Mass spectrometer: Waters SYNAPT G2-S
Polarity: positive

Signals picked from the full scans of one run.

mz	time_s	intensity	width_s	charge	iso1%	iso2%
310.1273	490	2.1e3	54	-	-	-
444.1596	490	1.8e3	13	-	-	-
294.9988	495	3.4e3	38	-	-	-
835.0063	495	3.1e3	38	-	-	-
707.9954	495	1.9e3	26	-	-	-
127.0249	495	1.9e3	33	-	-	-
745.9454	495	1.5e3	34	-	-	-
212.1020	495	1.2e3	25	-	-	-
147.9913	495	1.1e3	29	-	-	-
520.3309	495	8.5e2	41	-	-	-
164.1279	499	3.7e3	12	-	-	-
316.9811	499	3.2e3	42	-	-	-
807.8831	499	2.3e3	24	-	-	-
160.0969	499	1.9e3	21	-	-	-
663.4521	499	1.7e3	17	-	-	-
334.9522	499	1.6e3	33	-	-	-
475.9320	499	1.5e3	29	-	-	-
761.9232	499	1.5e3	29	-	-	-
494.1869	499	1.1e3	50	-	-	-
481.1827	499	1.1e3	50	-	-	-
807.5666	499	1.1e3	58	-	-	-
247.0499	499	1.0e3	26	-	-	-
665.1829	499	8.8e2	25	-	-	-
832.2356	504	5.9e3	50	1	74	62
642.9200	504	5.8e3	33	-	-	-
479.9504	504	5.3e3	29	-	-	-
310.9682	504	5.0e3	34	-	-	-
674.8675	504	4.8e3	33	-	-	-
805.8886	504	4.7e3	24	-	-	-
821.8646	504	4.4e3	24	-	-	-
233.0627	504	3.7e3	29	-	-	-
497.9219	504	3.2e3	47	-	-	-
636.9033	504	3.2e3	33	-	-	-
783.8998	504	2.8e3	24	-	-	-
534.2963	504	2.5e3	24	-	-	-
789.9129	504	2.3e3	24	-	-	-
281.0480	504	2.2e3	12	-	-	-
591.1474	504	2.2e3	76	-	-	-
626.9450	504	2.1e3	33	-	-	-
830.2269	504	2.1e3	16	1	44	-
644.9184	504	2.0e3	33	-	-	-
673.2211	504	1.9e3	36	1	55	-
720.2616	504	1.9e3	26	1	49	-
527.8718	504	1.8e3	24	-	-	-
652.8777	504	1.6e3	33	-	-	-
761.2240	504	1.4e3	41	-	-	-
481.9470	504	1.3e3	24	-	-	-
463.9763	504	1.3e3	42	-	-	-
642.2009	504	1.2e3	29	-	-	-
575.2600	504	1.1e3	24	-	-	-
604.9559	504	1.1e3	29	-	-	-
512.1005	504	1.1e3	45	-	-	-
701.4049	504	1.1e3	41	-	-	-
785.8943	504	9.7e2	21	-	-	-
801.8694	504	8.6e2	21	-	-	-
469.0729	504	8.5e2	50	-	-	-
529.8692	504	7.4e2	21	-	-	-
725.9628	504	6.9e2	26	-	-	-
473.9349	508	5.2e3	38	-	-	-
489.9087	508	3.8e3	29	-	-	-
620.9300	508	2.9e3	33	-	-	-
743.1905	508	2.7e3	26	-	-	-
742.2891	508	2.3e3	83	-	-	-
767.9243	508	2.1e3	29	-	-	-
187.9567	508	1.9e3	47	-	-	-
799.8736	508	1.9e3	33	-	-	-
230.2468	508	1.7e3	74	-	-	-
638.9006	508	1.7e3	29	-	-	-
134.1176	508	1.6e3	33	-	-	-
512.1964	508	1.5e3	66	-	-	-
582.9756	508	1.4e3	24	-	-	-
555.1224	508	1.2e3	33	-	-	-
623.1619	508	1.1e3	46	-	-	-
258.2780	508	1.1e3	46	-	-	-
319.1510	508	1.1e3	50	-	-	-
723.2783	508	1.0e3	34	-	-	-
533.1050	508	9.3e2	55	-	-	-
726.2231	508	8.2e2	33	-	-	-
169.1337	508	6.5e2	41	-	-	-
451.9539	511	4.1e3	34	-	-	-
301.1436	511	3.8e3	29	-	-	-
129.1386	511	3.5e3	29	-	-	-
233.1492	511	3.1e3	21	-	-	-
112.1123	511	2.6e3	24	-	-	-
326.9389	511	2.5e3	33	-	-	-
723.9662	511	2.3e3	34	-	-	-
788.2117	511	2.3e3	59	-	-	-
598.9485	511	1.9e3	29	-	-	-
189.0180	511	1.2e3	29	-	-	-
491.9061	511	1.1e3	26	-	-	-
593.2693	511	9.9e2	17	-	-	-
227.2226	511	8.7e2	29	-	-	-
686.0100	516	6.8e3	21	-	-	-
848.9809	516	6.5e3	38	-	-	-
784.2223	516	5.7e3	21	1	57	-
435.9802	516	5.2e3	34	-	-	-
791.0379	516	5.1e3	26	-	-	-
308.2165	516	5.0e3	42	-	-	-
702.1459	516	4.9e3	42	1	61	-
664.0281	516	4.5e3	17	-	-	-
